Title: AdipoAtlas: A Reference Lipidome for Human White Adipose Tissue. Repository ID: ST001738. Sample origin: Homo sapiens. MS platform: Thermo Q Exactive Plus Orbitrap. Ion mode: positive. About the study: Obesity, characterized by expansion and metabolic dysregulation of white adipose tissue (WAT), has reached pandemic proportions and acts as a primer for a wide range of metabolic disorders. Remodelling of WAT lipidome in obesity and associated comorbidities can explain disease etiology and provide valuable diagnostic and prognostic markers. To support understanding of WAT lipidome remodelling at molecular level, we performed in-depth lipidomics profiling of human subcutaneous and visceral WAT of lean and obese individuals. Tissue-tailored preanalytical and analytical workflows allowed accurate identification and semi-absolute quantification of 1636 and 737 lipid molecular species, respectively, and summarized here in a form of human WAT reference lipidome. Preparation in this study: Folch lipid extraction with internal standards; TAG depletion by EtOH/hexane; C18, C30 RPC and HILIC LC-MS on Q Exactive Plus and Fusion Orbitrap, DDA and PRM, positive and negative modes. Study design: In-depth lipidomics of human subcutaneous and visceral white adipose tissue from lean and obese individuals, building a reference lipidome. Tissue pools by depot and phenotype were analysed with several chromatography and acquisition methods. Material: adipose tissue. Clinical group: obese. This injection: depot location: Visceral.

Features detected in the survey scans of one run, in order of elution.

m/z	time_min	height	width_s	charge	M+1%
217.120	3.01	4.1e5	5	-	-
161.082	3.01	4.1e5	6	-	-
187.004	3.01	1.8e5	5	-	-
205.120	3.01	1.8e5	7	-	-
165.077	3.02	4.2e5	6	-	-
202.109	3.02	3.8e5	3	-	-
244.264	3.03	2.7e5	7	-	-
284.222	3.06	6.0e5	31	-	-
199.006	3.06	1.9e5	12	-	-
298.238	3.06	3.2e5	25	-	-
205.086	3.06	1.9e5	42	-	-
158.973	3.07	2.1e6	31	-	-
214.095	3.07	2.8e5	13	-	-
242.175	3.08	6.2e5	8	3	51
362.759	3.08	6.1e5	6	2	53
347.209	3.08	2.2e5	9	-	-
355.722	3.10	5.3e5	10	2	23
175.098	3.10	3.0e5	6	-	-
152.101	3.10	1.8e5	4	-	-
214.085	3.13	4.0e5	7	-	-
214.084	3.13	3.7e5	6	-	-
355.220	3.15	1.6e6	10	-	-
692.406	3.15	9.0e5	9	1	30
188.092	3.15	8.1e5	8	1	11
346.707	3.15	5.4e5	11	-	-
362.151	3.15	5.3e5	58	1	24
608.385	3.16	2.2e6	8	1	26
652.412	3.16	1.6e6	19	1	38
736.433	3.16	1.1e6	17	-	-
368.720	3.16	1.1e6	20	1	14
379.711	3.16	4.0e5	16	-	-
337.700	3.16	2.3e5	13	2	41
206.140	3.16	2.2e5	5	-	-
318.196	3.16	2.2e5	4	-	-
741.388	3.16	2.1e5	12	-	-
198.997	3.16	2.0e5	5	-	-
262.238	3.18	2.4e5	9	-	-
737.436	3.21	3.4e5	16	1	34
623.453	3.21	2.0e5	12	-	-
276.196	3.21	1.8e5	63	-	-
550.629	3.22	1.5e6	5	1	39
405.196	3.22	5.9e5	19	-	-
615.456	3.22	2.6e5	10	2	63
270.207	3.22	1.8e5	32	-	-
221.170	3.23	2.1e6	6	2	27
378.236	3.23	4.5e5	18	-	-
522.598	3.25	1.5e6	5	1	43
383.214	3.25	9.8e5	20	1	20
441.332	3.25	4.4e5	6	-	-
201.002	3.25	2.0e5	40	-	-
369.222	3.25	4.2e5	21	-	-
214.095	3.25	3.1e5	10	-	-
280.176	3.25	2.3e5	17	-	-
199.006	3.25	2.0e5	12	-	-
165.114	3.26	1.1e6	5	-	-
206.140	3.26	3.2e5	4	-	-
302.196	3.27	2.3e6	6	1	17
290.248	3.27	1.3e6	5	1	19
323.181	3.27	1.1e6	20	-	-
400.358	3.27	8.9e5	21	1	30
244.264	3.27	3.7e5	6	-	-
155.047	3.27	2.2e5	11	-	-
494.566	3.28	7.6e5	5	1	37
228.232	3.29	3.2e5	7	-	-
343.332	3.31	2.1e5	7	-	-
601.440	3.31	1.8e5	8	-	-
214.084	3.31	4.0e5	8	-	-
325.191	3.32	4.5e5	7	1	23
256.191	3.32	1.9e5	48	-	-
206.140	3.34	2.4e5	3	-	-
176.093	3.35	6.3e5	4	-	-
164.093	3.35	2.0e5	5	-	-
214.084	3.37	3.9e5	14	-	-
368.425	3.38	5.4e5	5	-	-
244.227	3.38	3.2e5	11	-	-
480.353	3.38	2.3e5	8	-	-
462.343	3.38	1.7e5	15	-	-
192.125	3.39	7.3e5	4	-	-
204.125	3.39	4.2e5	3	-	-
206.140	3.39	3.6e5	3	-	-
391.284	3.39	2.2e5	64	-	-
229.120	3.39	2.0e5	9	-	-
201.002	3.41	2.1e5	13	-	-
242.284	3.42	1.0e6	6	1	18
188.093	3.42	2.1e5	10	-	-
326.233	3.43	5.4e5	7	1	21
416.352	3.43	2.2e5	7	-	-
184.170	3.44	4.6e5	6	-	-
206.175	3.44	1.4e6	7	1	14
666.391	3.46	1.8e5	73	-	-
659.445	3.47	1.7e5	29	1	43
614.423	3.48	1.7e5	9	-	-
174.957	3.50	2.7e5	54	-	-
164.967	3.50	6.5e5	62	-	-
234.207	3.51	4.5e5	8	-	-
341.255	3.52	9.5e5	10	1	19
452.322	3.52	7.9e5	9	1	23
184.003	3.52	3.5e5	34	-	-
457.277	3.52	3.4e5	9	-	-
201.976	3.52	2.8e5	57	-	-
